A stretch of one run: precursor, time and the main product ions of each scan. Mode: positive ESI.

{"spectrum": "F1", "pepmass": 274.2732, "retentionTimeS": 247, "ms2": {"106.0363": 10, "122.1032": 9, "149.9449": 10, "174.1370": 10, "191.1125": 9, "232.1254": 9, "235.0929": 9, "237.0770": 9, "255.2506": 10, "274.2762": 100}}

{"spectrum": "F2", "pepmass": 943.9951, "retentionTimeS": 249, "ms2": {"229.9242": 18, "239.9156": 16, "248.9145": 15, "284.8389": 15, "386.9211": 21, "408.7539": 16, "415.4556": 20, "462.9496": 19, "694.3768": 15, "943.9946": 100}}

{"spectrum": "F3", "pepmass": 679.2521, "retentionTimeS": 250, "ms2": {"337.1036": 48, "338.1056": 11, "363.0898": 7, "365.1369": 100, "366.1364": 17, "416.8090": 7, "446.9464": 8, "544.5394": 8, "552.4064": 7, "562.7610": 8}}

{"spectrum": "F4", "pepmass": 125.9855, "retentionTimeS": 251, "ms2": {"80.9929": 14, "83.0451": 10, "84.0422": 8, "84.9600": 100, "97.0788": 9, "100.0134": 9, "100.9890": 9, "107.0897": 12, "110.0359": 14, "116.9692": 12}}

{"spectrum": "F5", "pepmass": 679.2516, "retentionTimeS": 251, "ms2": {"140.9864": 9, "205.9340": 8, "313.9023": 8, "337.1042": 61, "365.1344": 100, "366.1356": 29, "367.1762": 8, "463.3355": 8, "508.9767": 9, "512.8748": 8}}

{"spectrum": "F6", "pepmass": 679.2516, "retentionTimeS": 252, "ms2": {"205.0360": 9, "228.0240": 8, "251.1373": 9, "337.1059": 34, "365.1367": 100, "366.1331": 16, "393.4548": 8, "425.0321": 9, "471.1977": 8, "635.3958": 8}}

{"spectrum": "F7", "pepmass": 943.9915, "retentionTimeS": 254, "ms2": {"87.1239": 17, "110.0683": 14, "153.0934": 13, "172.8997": 17, "249.0388": 18, "262.8322": 19, "303.8327": 15, "652.8010": 14, "786.9602": 17, "943.9984": 100}}

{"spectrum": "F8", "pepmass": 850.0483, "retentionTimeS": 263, "ms2": {"227.9254": 5, "228.9146": 5, "243.9418": 4, "245.9376": 12, "248.9223": 5, "299.9261": 5, "675.9819": 8, "808.0009": 100, "809.0025": 15, "850.0453": 4}}

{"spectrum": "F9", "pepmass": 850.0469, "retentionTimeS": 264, "ms2": {"225.9348": 7, "227.9236": 9, "245.9374": 6, "246.9281": 6, "248.9165": 8, "563.9604": 6, "675.9814": 10, "808.0005": 100, "808.9997": 21, "850.0474": 7}}

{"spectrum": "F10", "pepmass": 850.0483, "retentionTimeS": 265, "ms2": {"175.9880": 6, "227.9264": 6, "245.9349": 10, "247.9314": 8, "299.9209": 8, "543.9498": 4, "675.9908": 6, "693.9926": 6, "808.0012": 100, "808.9963": 23}}

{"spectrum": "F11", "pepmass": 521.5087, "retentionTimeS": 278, "ms2": {"86.0957": 17, "132.9971": 21, "149.0094": 18, "150.9822": 20, "168.9769": 16, "206.9247": 19, "447.0976": 18, "451.4901": 44, "489.5009": 28, "507.4960": 100}}

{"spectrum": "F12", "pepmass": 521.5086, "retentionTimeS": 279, "ms2": {"97.0500": 24, "175.9880": 22, "212.9134": 22, "247.9315": 32, "395.4836": 27, "442.4719": 32, "444.9836": 26, "451.4909": 100, "498.5028": 46, "507.5050": 45}}

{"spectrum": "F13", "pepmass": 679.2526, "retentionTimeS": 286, "ms2": {"208.9261": 14, "238.9081": 12, "337.1081": 84, "338.0929": 11, "363.0782": 13, "365.1395": 100, "367.1478": 13, "464.9344": 14, "490.1872": 18, "593.9824": 12}}

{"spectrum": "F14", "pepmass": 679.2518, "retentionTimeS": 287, "ms2": {"151.0127": 13, "264.8908": 16, "337.1070": 99, "359.9756": 14, "365.1366": 100, "366.1265": 17, "392.0067": 13, "394.1055": 15, "574.6968": 12, "619.0612": 13}}

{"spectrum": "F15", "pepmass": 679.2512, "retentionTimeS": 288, "ms2": {"160.9884": 8, "186.8569": 8, "228.9636": 8, "279.2065": 8, "293.9792": 9, "337.1052": 40, "365.1385": 100, "366.1400": 30, "535.3730": 8, "563.8480": 8}}

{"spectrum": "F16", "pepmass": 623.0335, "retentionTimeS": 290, "ms2": {"185.9501": 56, "212.9172": 48, "245.9329": 100, "247.9315": 37, "254.9237": 51, "289.9492": 40, "311.9486": 38, "413.9789": 58, "540.0159": 42, "623.0324": 89}}

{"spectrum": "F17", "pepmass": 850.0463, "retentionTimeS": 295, "ms2": {"227.9254": 4, "245.9338": 4, "675.9749": 9, "693.9931": 5, "808.0021": 100, "809.0023": 16, "850.0527": 11}}

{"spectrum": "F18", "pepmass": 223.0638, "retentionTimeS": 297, "ms2": {"110.0741": 39, "116.0604": 33, "120.0887": 34, "132.9251": 41, "147.9802": 33, "167.1036": 31, "197.0162": 36, "197.1316": 37, "207.0330": 55, "223.0669": 100}}

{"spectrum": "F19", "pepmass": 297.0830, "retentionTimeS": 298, "ms2": {"155.0030": 49, "175.1500": 55, "191.0385": 45, "205.0340": 44, "216.9701": 62, "228.0215": 50, "248.9878": 64, "267.0006": 100, "283.0311": 65, "285.0690": 44}}

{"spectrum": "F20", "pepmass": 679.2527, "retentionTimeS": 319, "ms2": {"162.9658": 11, "175.0300": 9, "266.9184": 14, "278.9507": 10, "310.0843": 9, "337.1027": 59, "365.1353": 100, "366.1440": 17, "412.0413": 10, "478.3832": 9}}

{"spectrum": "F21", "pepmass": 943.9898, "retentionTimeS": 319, "ms2": {"179.0037": 16, "193.1153": 17, "215.0146": 18, "262.8844": 22, "286.8506": 19, "313.0225": 19, "393.0485": 17, "402.9174": 18, "738.7002": 15, "943.9988": 100}}

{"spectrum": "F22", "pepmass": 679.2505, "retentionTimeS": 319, "ms2": {"98.9742": 8, "204.8604": 8, "215.9467": 7, "328.9516": 8, "337.1059": 31, "338.1105": 9, "365.1361": 100, "366.1490": 17, "374.0108": 7, "597.9375": 8}}

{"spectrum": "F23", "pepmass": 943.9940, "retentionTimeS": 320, "ms2": {"132.0958": 10, "237.1358": 10, "342.9804": 10, "410.0768": 11, "505.5416": 12, "623.2510": 17, "698.2474": 10, "778.5884": 11, "825.8256": 11, "944.0025": 100}}

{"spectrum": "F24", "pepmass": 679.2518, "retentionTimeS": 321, "ms2": {"105.0350": 15, "149.0598": 16, "160.9879": 26, "279.8870": 14, "337.1039": 100, "338.1125": 23, "365.1380": 66, "366.1385": 25, "549.7481": 15, "597.9715": 14}}

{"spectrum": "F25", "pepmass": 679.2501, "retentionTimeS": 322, "ms2": {"163.0787": 17, "183.9996": 16, "297.9543": 10, "337.0585": 10, "337.1068": 69, "342.3634": 10, "365.1385": 100, "367.1537": 10, "487.9809": 14, "676.4326": 14}}

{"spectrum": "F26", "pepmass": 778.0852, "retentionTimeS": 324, "ms2": {"177.0759": 16, "226.9372": 12, "315.9370": 22, "343.0305": 12, "449.9606": 32, "561.9637": 16, "616.9941": 15, "624.4609": 15, "693.9924": 100, "736.0400": 17}}

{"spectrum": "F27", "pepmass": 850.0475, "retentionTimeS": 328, "ms2": {"212.9143": 8, "227.9253": 9, "235.9747": 8, "245.9358": 15, "248.9124": 9, "299.9288": 10, "471.9603": 13, "675.9794": 29, "808.0078": 100, "808.9934": 18}}

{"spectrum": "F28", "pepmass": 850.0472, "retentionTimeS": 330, "ms2": {"227.9275": 11, "245.9370": 12, "451.9591": 6, "543.9628": 9, "655.9723": 7, "675.9890": 19, "808.0004": 100, "809.0071": 23, "846.5232": 9, "850.0527": 13}}

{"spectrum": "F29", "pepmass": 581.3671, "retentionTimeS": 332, "ms2": {"140.0830": 5, "155.0674": 5, "171.0639": 5, "197.0098": 9, "215.0873": 4, "296.2068": 6, "331.1727": 4, "485.2095": 5, "503.8571": 5, "581.3662": 100}}

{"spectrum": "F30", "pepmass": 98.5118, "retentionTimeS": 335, "ms2": {"76.0177": 11, "77.9994": 12, "86.0071": 8, "87.0040": 100, "88.0233": 9, "93.9987": 9, "94.0250": 11, "95.0291": 24, "96.0088": 26, "97.0089": 20}}

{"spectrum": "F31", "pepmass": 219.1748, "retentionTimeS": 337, "ms2": {"95.0491": 11, "105.0328": 24, "131.9709": 13, "135.9235": 12, "162.9185": 11, "169.9543": 16, "197.9631": 11, "198.0120": 16, "216.0816": 18, "219.1769": 100}}

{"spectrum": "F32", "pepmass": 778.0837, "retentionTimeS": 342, "ms2": {"89.0120": 17, "229.9687": 14, "236.9563": 17, "261.1183": 16, "371.3615": 16, "420.0111": 14, "475.1513": 14, "672.7416": 16, "693.9978": 100, "695.0007": 15}}

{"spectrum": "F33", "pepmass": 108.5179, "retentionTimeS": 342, "ms2": {"77.9977": 26, "87.0043": 100, "95.0147": 15, "96.0077": 34, "103.9502": 6}}

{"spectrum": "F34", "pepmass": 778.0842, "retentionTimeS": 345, "ms2": {"91.0329": 12, "166.0271": 10, "223.9382": 11, "229.9310": 11, "238.9548": 14, "306.9055": 13, "448.0605": 11, "693.9943": 100, "696.0147": 11, "736.0536": 24}}

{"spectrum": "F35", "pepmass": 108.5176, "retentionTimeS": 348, "ms2": {"77.0039": 6, "77.9927": 4, "82.9942": 6, "87.0038": 100, "95.0063": 9, "95.0289": 6, "96.0089": 64, "97.9302": 4, "105.0135": 11, "106.0917": 5}}

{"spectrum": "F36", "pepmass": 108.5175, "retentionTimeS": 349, "ms2": {"78.0004": 19, "85.9969": 5, "87.0035": 100, "87.0827": 5, "95.0122": 12, "96.0094": 53, "98.0148": 4, "99.8967": 4, "99.9382": 5, "105.0149": 5}}

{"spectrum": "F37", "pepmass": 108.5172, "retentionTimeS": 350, "ms2": {"77.9982": 17, "82.9964": 15, "86.0529": 4, "87.0060": 100, "96.0104": 61, "97.0143": 6}}

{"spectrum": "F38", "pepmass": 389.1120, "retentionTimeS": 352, "ms2": {"149.0481": 25, "167.0550": 46, "207.0345": 25, "223.0623": 100, "225.0454": 87, "226.0427": 33, "251.9638": 19, "299.0605": 59, "301.0613": 22, "357.0724": 18}}

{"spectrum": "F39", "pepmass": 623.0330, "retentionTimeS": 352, "ms2": {"225.9323": 66, "229.9181": 58, "246.9178": 63, "267.9450": 56, "269.9367": 100, "274.9371": 61, "289.9432": 66, "331.9521": 68, "540.0126": 92, "623.0373": 84}}

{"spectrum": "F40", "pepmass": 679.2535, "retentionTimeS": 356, "ms2": {"124.0508": 10, "155.0068": 10, "211.0224": 10, "215.0189": 9, "237.0390": 14, "337.1071": 48, "338.1074": 20, "365.1358": 100, "365.3695": 10, "366.1458": 23}}

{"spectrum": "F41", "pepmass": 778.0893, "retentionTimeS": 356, "ms2": {"115.0853": 12, "129.0759": 13, "133.0864": 12, "140.0639": 11, "186.0304": 10, "449.9450": 11, "561.9895": 10, "693.9896": 100, "694.9834": 13, "736.0316": 16}}

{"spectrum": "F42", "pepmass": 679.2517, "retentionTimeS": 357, "ms2": {"97.0657": 11, "337.0648": 11, "337.1047": 61, "338.1107": 26, "365.1386": 100, "366.1388": 63, "374.1100": 11, "424.8873": 11, "426.9359": 11, "597.9495": 12}}

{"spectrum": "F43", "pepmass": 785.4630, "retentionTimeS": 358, "ms2": {"170.0599": 5, "213.0503": 6, "218.0363": 5, "270.8444": 5, "361.1835": 5, "405.0537": 5, "465.1289": 7, "517.1168": 6, "781.5114": 9, "785.4655": 100}}

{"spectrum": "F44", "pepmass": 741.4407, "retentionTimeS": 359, "ms2": {"179.0045": 5, "204.9467": 5, "240.8289": 5, "247.1051": 5, "250.0791": 7, "255.0867": 6, "293.1498": 6, "542.9951": 6, "738.4953": 7, "741.4390": 100}}

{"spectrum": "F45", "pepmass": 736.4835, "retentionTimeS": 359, "ms2": {"119.0478": 14, "175.0731": 16, "188.9951": 19, "337.1226": 23, "421.2427": 19, "427.2353": 14, "442.0566": 16, "643.4899": 15, "644.2002": 16, "736.4847": 100}}

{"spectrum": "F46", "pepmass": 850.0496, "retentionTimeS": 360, "ms2": {"175.9880": 8, "212.9148": 13, "246.9190": 8, "248.9174": 16, "431.9526": 9, "635.9607": 8, "675.9771": 22, "807.9990": 100, "808.9952": 16, "850.0448": 17}}

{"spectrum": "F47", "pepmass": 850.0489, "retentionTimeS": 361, "ms2": {"227.9285": 8, "236.9576": 4, "245.9283": 5, "247.9362": 5, "675.9750": 8, "807.9995": 100, "809.0099": 19, "850.0417": 12}}

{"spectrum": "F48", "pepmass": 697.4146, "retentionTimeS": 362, "ms2": {"256.9424": 8, "303.1080": 6, "359.1344": 6, "360.0011": 6, "379.2155": 6, "509.4871": 6, "583.0468": 7, "600.9329": 8, "644.9482": 6, "697.4165": 100}}

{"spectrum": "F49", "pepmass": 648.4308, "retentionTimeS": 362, "ms2": {"89.0577": 5, "135.0040": 5, "205.1075": 8, "233.1939": 4, "277.2143": 8, "337.1064": 100, "338.1068": 18, "648.4308": 36}}

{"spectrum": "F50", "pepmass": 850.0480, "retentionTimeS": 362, "ms2": {"164.9568": 8, "175.9829": 6, "185.9526": 5, "225.9331": 5, "227.9272": 6, "245.9393": 18, "675.9857": 13, "807.9970": 100, "809.0132": 28, "850.0372": 11}}

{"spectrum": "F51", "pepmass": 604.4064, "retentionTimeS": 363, "ms2": {"133.0859": 15, "147.0830": 14, "170.0923": 12, "179.0408": 10, "205.1071": 13, "314.8243": 10, "340.2088": 9, "366.7882": 12, "559.4035": 10, "604.4077": 100}}

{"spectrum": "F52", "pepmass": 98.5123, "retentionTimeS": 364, "ms2": {"78.0011": 15, "80.9763": 15, "84.9463": 12, "87.0042": 34, "87.0410": 11, "90.9472": 11, "95.0107": 17, "96.0093": 100, "97.0072": 22}}

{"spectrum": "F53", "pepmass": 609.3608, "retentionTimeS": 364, "ms2": {"119.0884": 4, "147.9832": 4, "183.0669": 5, "271.1179": 5, "299.0771": 4, "313.1770": 5, "365.1345": 5, "424.1010": 4, "567.0746": 4, "609.3620": 100}}

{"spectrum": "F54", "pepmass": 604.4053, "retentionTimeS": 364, "ms2": {"133.0856": 15, "161.0792": 16, "177.1106": 22, "205.1109": 15, "277.2227": 27, "337.1049": 23, "365.1353": 17, "496.9149": 16, "554.5240": 16, "604.4109": 100}}

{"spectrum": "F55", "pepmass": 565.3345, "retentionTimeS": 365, "ms2": {"209.1216": 8, "274.0327": 8, "308.9067": 8, "331.1386": 8, "337.1012": 15, "345.9793": 9, "365.1418": 10, "407.0627": 8, "415.9313": 8, "565.3384": 100}}

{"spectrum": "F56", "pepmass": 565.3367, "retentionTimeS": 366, "ms2": {"213.9734": 9, "222.8113": 8, "233.1861": 10, "243.0807": 9, "267.0499": 10, "278.0400": 9, "337.1001": 12, "359.1676": 11, "504.0284": 9, "565.3346": 100}}

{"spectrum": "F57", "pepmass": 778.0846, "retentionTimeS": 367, "ms2": {"214.9777": 27, "227.9310": 28, "246.9163": 29, "277.2116": 20, "295.8965": 19, "327.9831": 38, "411.8406": 18, "561.9760": 34, "677.7115": 19, "693.9927": 100}}

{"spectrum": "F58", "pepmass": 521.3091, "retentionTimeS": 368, "ms2": {"114.9506": 45, "123.0443": 27, "183.0583": 29, "217.0402": 31, "297.0640": 28, "318.3322": 38, "379.2002": 37, "398.1169": 39, "451.4970": 100, "498.9875": 33}}

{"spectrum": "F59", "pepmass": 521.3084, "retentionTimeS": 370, "ms2": {"132.9654": 15, "251.0247": 14, "337.1053": 29, "423.4189": 14, "451.4955": 34, "480.4860": 26, "498.4893": 26, "507.4962": 23, "519.3261": 23, "521.3152": 100}}

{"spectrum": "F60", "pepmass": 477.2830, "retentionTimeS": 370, "ms2": {"82.9450": 11, "123.0835": 11, "156.0740": 10, "166.9763": 11, "251.0420": 12, "297.0933": 10, "375.6787": 14, "401.2476": 11, "430.9828": 10, "477.2802": 100}}

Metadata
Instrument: maXis
Study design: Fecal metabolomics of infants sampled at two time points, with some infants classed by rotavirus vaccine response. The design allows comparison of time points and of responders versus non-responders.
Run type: blank
Project: CMI - UVA Fecal Metabolomics 10.11.2018
